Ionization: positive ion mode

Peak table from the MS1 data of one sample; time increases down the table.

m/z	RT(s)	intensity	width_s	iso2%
740.079	238	6.1e3	4	-
832.584	238	5.6e3	3	-
689.369	238	3.4e3	3	-
631.256	238	1.8e4	2	-
757.704	238	7.4e3	3	-
690.325	238	6.3e3	2	-
848.116	238	5.3e3	2	-
832.341	238	4.5e3	3	-
890.946	238	2.3e4	3	-
946.502	238	1.8e4	4	-
757.558	238	1.6e4	3	-
658.831	238	1.5e4	3	-
797.430	238	1.2e4	2	-
723.190	238	1.1e4	8	-
892.181	238	4.5e3	3	-
724.998	238	4.3e3	2	-
799.212	239	9.5e3	2	-
783.571	239	5.9e3	5	-
891.240	239	5.2e3	4	-
904.065	239	5.2e3	3	-
690.505	239	3.7e3	2	-
678.304	239	4.0e3	2	-
687.781	239	3.9e3	2	-
720.483	239	3.6e3	3	-
606.090	239	9.1e3	3	-
799.109	240	8.7e3	3	-
800.322	240	8.6e3	2	-
891.120	240	7.6e3	3	-
808.580	240	6.1e3	15	-
749.347	240	5.8e3	2	-
847.955	240	5.2e3	2	-
239.969	240	4.9e3	3	-
941.491	240	3.8e3	3	-
832.457	240	7.2e3	3	-
366.140	240	3.7e3	19	-
667.106	240	3.3e3	3	-
724.425	240	1.2e4	2	-
722.389	240	1.2e4	3	-
762.212	240	7.0e3	3	-
832.724	240	6.8e3	7	-
